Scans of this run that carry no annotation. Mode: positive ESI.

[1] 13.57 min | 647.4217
261.1245	10
329.1109	11
347.1642	10
385.2447	19
386.2398	10
441.2870	60
442.3557	16
527.3863	100
528.3858	20
567.3497	9
591.2952	30
592.3531	11
599.4741	19
627.3568	32
628.3650	21
629.3386	30
643.2909	17
645.3101	10

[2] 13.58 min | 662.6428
218.1376	12
336.1207	78
337.1789	15
354.1400	11
380.3109	100
381.2456	38
405.2135	16
449.2033	22
489.3489	10
495.1817	20
549.2422	97
550.1798	24
551.2881	39
553.1042	10
607.2713	19
627.3091	12
643.3621	13
645.3706	16

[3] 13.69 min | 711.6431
241.1193	9
253.1651	9
325.1213	9
327.1756	11
328.1547	9
335.2733	9
367.2158	18
437.2614	10
653.4498	10
665.3752	8
666.5142	8
675.3837	10
676.3792	10
681.4816	16
682.4008	13
693.0338	10
693.3867	100
694.4078	37

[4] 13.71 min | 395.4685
237.1663	6
241.1040	6
251.1551	23
253.1772	10
269.1838	33
270.2026	8
271.1933	11
283.2024	7
293.1983	47
294.1948	12
297.1910	8
307.2151	20
311.2103	100
312.1899	17
325.2380	17
335.2140	6
377.3154	95
378.3210	29

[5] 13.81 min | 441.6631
158.9988	12
171.0225	24
189.1752	23
191.0752	15
215.1798	15
225.0967	15
227.2615	13
233.0932	15
298.1786	12
301.1246	14
339.0684	12
340.0962	18
379.1950	18
396.3656	16
406.1543	13
423.3619	100
424.2122	34
425.1964	16

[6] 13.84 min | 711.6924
309.1918	8
327.1448	9
608.3436	20
649.3693	16
653.2768	13
655.2744	9
663.4172	20
664.4123	100
665.4025	43
666.2409	10
675.3389	10
691.4404	13
692.4886	14
693.3376	92
694.3385	42
695.1481	19
695.3568	17
709.5923	11

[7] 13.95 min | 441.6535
158.9948	18
177.1763	18
198.0460	22
203.1036	19
255.0732	20
257.2732	21
287.1886	17
294.2405	18
342.2844	19
379.2493	27
395.2100	34
399.1834	26
405.3120	23
406.1959	29
422.3701	69
423.3287	100
424.2691	54
425.2212	32

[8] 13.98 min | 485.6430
235.1350	47
255.1966	31
256.2219	42
260.1982	31
286.1781	31
304.9724	41
315.1534	92
356.0868	35
373.2851	34
416.7708	36
431.2878	35
439.1513	50
440.4071	58
442.2231	53
443.1181	35
454.4023	38
466.4737	100
467.3144	44

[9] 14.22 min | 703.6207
365.1696	14
421.2126	13
423.2812	12
425.2304	67
426.1879	20
503.3143	11
513.2911	12
533.2386	12
601.2449	12
601.4786	17
641.4556	16
655.4093	100
656.4299	40
656.8308	11
657.3669	41
683.4432	14
685.4215	25
686.4599	18

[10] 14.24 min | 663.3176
336.1767	89
337.1395	19
349.2032	33
354.1343	14
367.3580	15
385.1771	11
405.1867	11
449.2673	36
450.3116	10
489.3217	10
549.2640	100
550.2797	23
551.2806	17
607.3635	16
627.3829	14
643.4014	15
645.4296	53
646.4859	16

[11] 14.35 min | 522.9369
270.3060	64
271.2673	12
298.3362	100
299.3519	19

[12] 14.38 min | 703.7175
364.1913	86
425.2297	100
426.2272	36
503.2542	25
529.3539	23
531.3680	28
533.3430	26
559.3567	45
560.4022	33
577.2758	23
583.4320	26
591.2678	36
601.4130	42
655.4251	34
656.3458	34
657.2731	32
658.4147	22
685.4119	51

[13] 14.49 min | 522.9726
255.0837	6
270.3186	58
271.2780	16
283.1517	7
296.2897	27
298.3318	100
393.2406	6
463.2209	7
465.3015	19
474.2664	6
477.4081	16
478.2943	8
483.0532	6
503.3033	12
504.4562	11
505.0378	8
505.5071	10
506.4242	16

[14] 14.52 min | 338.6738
111.1184	10
125.1331	23
170.0618	19
185.0179	9
207.1675	12
209.1440	9
217.0844	8
240.2109	11
241.1158	14
256.1468	8
268.1786	8
279.1157	17
303.2963	51
316.1780	9
319.1755	32
321.2433	100
321.7737	8
322.3625	27

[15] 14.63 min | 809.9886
425.2167	24
443.2247	67
444.2599	16
451.2563	9
499.2636	100
500.2498	29
761.4761	83
762.4438	40
763.4623	18

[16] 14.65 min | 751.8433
239.0778	7
241.0215	10
291.1572	6
293.1948	8
297.1474	7
311.1734	7
349.1821	8
353.2097	7
365.1837	21
367.2102	100
368.2165	41
369.2568	13
385.2615	8
693.3146	7
721.4007	8
722.5142	6
733.4323	91
734.3704	28

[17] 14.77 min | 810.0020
409.3180	6
425.2123	17
426.2699	10
443.2520	71
444.2389	9
499.2448	100
500.2635	34
750.3926	4
761.4703	92
762.4699	56
763.4560	18
773.1273	9

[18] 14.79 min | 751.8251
223.0582	12
349.2593	27
365.3188	11
367.2519	74
368.2431	23
385.1495	13
693.3461	13
703.4097	11
705.4728	10
709.3275	22
710.3672	17
716.4429	18
721.4443	13
722.4474	9
732.3867	15
733.4639	100
734.4792	42
749.4633	11

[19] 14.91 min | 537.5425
197.0882	21
213.0778	4
214.1366	4
255.0655	100
256.0566	4
385.2726	5
491.3670	21

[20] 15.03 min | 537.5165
197.0405	10
213.0715	12
255.1026	100
256.1140	8
261.0903	5
296.3281	5
356.3085	5
396.1263	4
401.3235	5
457.5375	4
468.1228	5
475.4107	4
477.2415	5
479.1757	7
491.4020	9
492.1932	5
497.2020	40
518.2128	6

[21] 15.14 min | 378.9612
151.0671	14
157.1151	25
159.1104	57
171.0538	49
183.1385	15
195.1292	25
197.1333	16
239.1215	15
251.0575	44
253.1600	54
267.1828	28
283.2521	18
293.2302	100
294.1887	18
295.1371	18
297.2250	16
307.1447	14
309.1648	26

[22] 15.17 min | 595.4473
213.1054	4
255.1263	32
271.1073	20
313.1764	100
314.1947	13
577.1619	5

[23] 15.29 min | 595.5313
255.1445	30
256.2010	5
271.1493	19
313.1764	100
314.1333	12
577.2347	15
578.2412	4

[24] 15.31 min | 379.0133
109.1044	13
157.0197	14
159.0698	10
182.9954	9
197.1312	16
223.1043	19
225.1296	21
251.0667	33
253.1289	29
254.1954	11
283.2218	10
293.1404	100
294.1973	10
295.1906	15
298.2007	10
307.1629	24
308.1884	9
321.1401	9

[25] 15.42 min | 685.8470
213.9907	21
332.0530	17
405.2065	52
406.2719	26
459.3343	21
481.1166	17
493.3044	25
515.3343	100
528.1923	18
573.3029	18
593.8972	26
640.2644	47
641.4141	31
643.3030	16
665.1588	31
665.8859	25
669.3976	16
683.5671	34

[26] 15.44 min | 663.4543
495.2641	36
496.2835	23
549.2993	6
551.3049	89
552.2800	34
607.3212	100
608.3198	29

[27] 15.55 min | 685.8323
405.0228	10
429.2720	19
429.9594	11
505.1468	9
515.3349	20
528.3370	9
529.4907	9
624.2736	8
639.8876	28
640.2775	100
641.3160	40
649.1782	15
663.9280	11
666.6475	12
669.0339	14
669.3721	10
675.3671	9
681.3029	8

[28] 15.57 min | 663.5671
218.1359	5
336.1149	17
449.2670	8
495.2705	25
496.2714	18
549.2921	29
550.3052	9
551.2911	88
551.7793	4
552.3029	43
607.2810	100
608.3172	26

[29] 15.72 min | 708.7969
551.2897	5
607.3195	30
608.2976	18
639.4765	9
640.4850	4
663.3862	100
664.3770	34

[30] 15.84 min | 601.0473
349.1616	46
350.0730	5
459.2354	4
599.2634	100

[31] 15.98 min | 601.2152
349.1625	16
599.2443	100

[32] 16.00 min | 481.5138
226.2455	5
239.1432	6
283.0830	12
325.1832	18
355.2238	100
356.1934	23
435.0639	4
453.2151	10
462.2101	5
465.3084	9

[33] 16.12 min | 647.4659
241.0927	8
253.1688	9
271.1039	5
331.2205	5
335.2606	9
339.3036	6
349.1990	19
367.2441	77
368.2256	14
385.2183	10
559.3577	18
560.3270	5
611.4283	18
619.4275	10
629.4445	100
630.4355	57
643.2303	6
645.2551	7

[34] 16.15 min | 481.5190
176.9623	22
239.0451	39
244.2398	17
251.1413	21
272.3329	23
282.8365	16
283.1216	100
325.0868	33
337.3344	15
339.3344	15
353.1954	19
354.8972	17
355.2206	63
435.1784	21
444.2094	28
463.1798	30
464.5045	23
465.3257	46

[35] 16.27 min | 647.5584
335.2357	85
336.1771	49
337.1608	21
339.2255	100
367.2469	69
385.2782	32
434.4494	22
482.7418	28
535.1465	22
559.3575	37
565.2044	29
577.2603	27
603.4904	39
611.4965	23
628.4552	62
629.3521	94
629.5761	40
630.4319	78

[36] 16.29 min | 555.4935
249.1160	5
327.2253	22
328.1818	6
371.1641	18
429.2721	7
443.2411	5
461.3070	13
462.3276	6
467.2745	10
490.2505	6
498.9907	5
509.2541	9
511.1704	17
513.1412	6
519.3639	100
520.3284	10
520.5012	7
537.3224	8

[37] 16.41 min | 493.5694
269.1124	13
381.2497	100
382.2292	18

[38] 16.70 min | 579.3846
284.1470	15
296.3032	22
310.3343	12
339.2442	20
375.1756	31
392.2393	20
406.1962	25
409.3337	16
425.2896	19
521.2792	18
533.2351	100
534.2693	30
535.2453	16
547.9565	13
561.2250	14
562.5424	67
577.3234	12
577.4956	12

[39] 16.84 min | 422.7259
134.1277	9
148.1121	17
322.2367	7
336.2502	100
337.2432	30
350.2381	8
351.2797	6
377.2179	4

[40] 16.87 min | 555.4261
281.1155	28
299.2482	40
327.1647	81
371.1812	100
386.0013	29
405.1553	48
421.0844	40
423.2557	28
454.3768	34
467.2700	29
483.1861	26
509.2554	37
513.1630	47
536.3289	40
536.4955	34
537.2332	85
538.2113	52
539.0083	37

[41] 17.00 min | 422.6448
134.0400	5
148.0299	11
195.0597	21
296.1982	5
336.2133	100
337.2412	28
338.3077	7
350.2398	11
351.2408	7
364.2756	8
376.9178	4
377.2804	11

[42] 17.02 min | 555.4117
175.1467	22
297.1392	32
327.1311	100
371.1916	61
388.8396	25
406.1372	23
417.3345	21
434.4905	29
458.2426	36
508.0147	34
509.2161	71
511.1533	83
527.3345	19
536.4897	78
537.4321	45
539.0175	81
542.5219	25
546.9520	26

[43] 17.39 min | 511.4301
221.1468	23
256.1274	59
257.0526	19
283.1785	100
294.0357	24
300.8973	25
314.1169	38
327.1350	100
328.1724	32
369.2717	27
439.1785	27
451.1656	55
465.1808	25
467.2168	26
493.1918	18
493.5773	47
494.3376	17
495.2291	46

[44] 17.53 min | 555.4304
190.9908	29
216.8032	28
220.9292	27
271.0220	26
327.2658	50
371.1669	100
409.2885	22
423.1687	25
449.2108	35
483.1783	25
511.2252	69
513.1536	25
521.4514	24
523.2106	21
536.5330	38
537.2471	23
538.4368	45
539.2479	32

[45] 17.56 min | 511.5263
256.2728	30
283.1312	100
284.2387	19
327.1889	70
328.1435	17
376.3350	18
377.2448	19
379.1671	20
442.7751	16
444.7077	18
467.2711	20
468.1017	23
471.2607	20
476.1243	16
493.2493	25
494.1902	19
495.3335	63
496.3604	29

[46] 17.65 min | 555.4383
177.0686	47
280.2094	29
311.0786	30
371.0888	41
386.1786	29
386.7300	62
483.1881	28
485.6850	30
487.0845	53
509.2271	35
511.1750	63
512.2770	40
513.2200	100
515.2299	26
521.4030	30
536.4603	65
538.5071	38
539.3292	84

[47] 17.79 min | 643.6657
306.0734	9
335.1886	100
336.1534	14
337.1873	61
338.2053	19
340.1322	10
563.0432	20
582.6196	10
597.3827	29
598.3214	10
599.2068	32
599.3987	10
604.8981	11
607.2566	14
607.5333	11
615.4991	11
625.4606	14
633.1779	10

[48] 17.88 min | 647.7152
234.9843	14
291.0880	13
329.1431	20
330.1467	8
337.2425	7
347.2126	17
348.1248	5
385.2446	41
386.1506	15
403.2052	4
441.2761	100
442.2653	30
535.2958	8
591.3157	47
592.2987	21
593.3835	8

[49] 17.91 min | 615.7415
287.2304	7
335.2929	11
337.2435	15
339.2020	7
397.3263	7
489.4358	9
503.2802	7
505.3421	11
523.4341	33
524.4774	11
541.3995	16
542.4542	9
543.4019	9
545.4207	8
559.4285	8
597.4432	100
598.4555	34
599.5029	8

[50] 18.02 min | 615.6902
279.2303	7
297.2740	10
335.1858	10
337.2296	13
475.2264	6
505.4091	7
517.2738	8
523.4434	26
524.4818	9
531.4442	6
541.4210	18
542.4341	8
545.4038	12
557.4397	9
559.4189	6
574.4637	8
597.4221	100
598.4485	35

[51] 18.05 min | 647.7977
235.0131	15
273.1035	6
291.1201	15
329.1154	21
347.1272	20
348.1775	5
385.2407	57
386.2850	6
403.1639	5
441.2744	100
442.2884	25
479.2013	5
535.2979	8
536.3650	6
591.3243	49
591.5115	5
592.3236	25
601.4427	4

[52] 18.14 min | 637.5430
335.1364	48
337.0041	100
343.8662	44
357.2627	45
359.1602	64
422.8343	33
471.4638	31
500.4594	30
524.3035	36
556.3342	37
567.8644	35
591.2339	51
596.6958	40
603.2721	32
612.9534	54
615.4909	39
618.4824	60
621.2475	70

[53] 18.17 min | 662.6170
218.0792	8
336.1611	62
337.1246	21
354.1101	10
449.2355	23
450.1744	7
495.2518	54
496.2123	28
549.2280	68
550.2562	7
551.3057	100
552.3358	20
607.2799	73
607.8018	7
608.3549	10
623.9734	7
642.7540	6
647.4890	11

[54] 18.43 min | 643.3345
196.0077	46
305.0420	59
483.8345	56
537.3065	59
550.8649	100
555.2948	45
558.3871	38
580.6652	40
582.8591	59
594.0751	33
598.5514	38
599.1818	82
609.3622	35
612.4594	55
624.8220	42
625.1520	77
626.6026	56
638.9676	75

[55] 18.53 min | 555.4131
199.0233	40
265.8069	38
361.8762	52
362.8537	62
429.7722	44
433.0608	78
451.0221	38
455.2013	100
491.4959	44
495.9258	46
510.1624	43
511.1573	73
525.8710	47
533.3268	68
534.7645	43
544.8677	36
552.7135	44
552.9415	50

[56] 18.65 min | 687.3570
361.8908	100
405.2410	38
431.0269	39
537.2214	48
581.3196	41
586.5232	44
587.6316	79
609.3690	69
611.5261	53
640.2405	90
640.4296	37
641.0589	41
641.3776	42
643.3088	55
663.3226	48
668.2522	97
668.9907	44
678.5212	88

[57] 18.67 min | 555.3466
362.8394	42
374.8655	44
455.1307	100
491.9643	39
492.7855	42
494.4699	41
496.0463	69
496.9710	48
499.3987	40
511.1705	83
527.5997	38
528.5236	42
531.4718	38
534.6852	50
537.3001	51
539.3361	51
552.7057	83
553.8007	61

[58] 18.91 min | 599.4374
239.0529	67
453.8979	70
482.7658	54
511.0547	90
513.5227	57
517.0226	66
525.9940	55
526.5218	58
551.9291	56
552.1482	56
552.4041	54
555.6470	100
572.9321	100
573.8787	89
577.3292	59
581.4640	76
587.9517	62
589.2126	81

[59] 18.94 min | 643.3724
377.1941	39
428.1787	50
511.2694	45
516.6779	41
537.7103	29
542.4060	32
544.0012	35
544.6345	47
551.8182	69
553.0160	33
554.8131	62
562.0947	39
583.7623	30
591.9083	37
599.1984	100
619.6934	35
638.2116	44
641.8040	32

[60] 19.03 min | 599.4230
259.1468	58
419.0534	62
502.8969	50
512.7163	76
514.6780	51
539.5909	62
551.9522	100
552.9604	60
553.9521	89
554.7432	77
555.1824	90
558.2406	62
560.9283	61
571.5217	48
573.0532	64
576.2405	58
581.3090	52
589.6780	50

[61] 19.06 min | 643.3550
196.1452	39
214.1156	100
345.2409	45
529.1364	4
545.4593	45
551.0854	28
572.1787	9
576.3035	23
580.4264	12
581.0845	56
612.0862	49
621.6842	17
623.5527	19
640.1462	33
640.3655	62

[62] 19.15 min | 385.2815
185.0989	10
203.0428	8
235.1234	8
241.0780	13
247.0476	6
253.1029	10
257.0704	14
265.1916	7
269.1620	7
271.0286	6
273.0527	6
309.2034	9
311.3268	7
341.2632	6
349.1716	14
367.2519	100
368.1076	9
368.2982	7

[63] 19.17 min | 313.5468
109.0468	100
121.0845	27
123.0079	56
142.1723	23
149.0739	16
150.8460	21
173.1779	61
183.0846	21
190.9283	27
198.0712	44
215.1939	23
227.2717	22
229.0839	25
239.2489	61
257.2699	48
258.2398	25
295.0529	25
296.3024	33

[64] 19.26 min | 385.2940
175.1268	7
189.9908	7
217.2001	8
239.0983	12
241.0352	8
241.2442	8
261.1638	12
267.0469	8
269.1248	8
293.1443	15
336.8342	8
339.2308	13
349.2379	29
350.3112	8
355.1808	8
356.2096	7
367.1959	100
368.3099	18

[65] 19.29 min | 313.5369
109.1466	62
111.0767	15
123.1199	87
124.9911	35
137.0613	31
156.1460	23
165.1984	51
169.1103	16
193.1468	36
212.0530	38
239.1723	51
240.1452	35
255.2091	23
256.0507	32
257.2288	100
278.1151	16
296.6788	16
297.2731	41

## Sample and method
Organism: Fungi
Mass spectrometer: amaZon X
Preparation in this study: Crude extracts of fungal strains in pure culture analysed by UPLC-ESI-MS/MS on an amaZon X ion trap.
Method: UPLC-ESI-MS/MS, amaZon X
Material: crude extract of pure fungal culture
Setting: root endosphere isolate
Title: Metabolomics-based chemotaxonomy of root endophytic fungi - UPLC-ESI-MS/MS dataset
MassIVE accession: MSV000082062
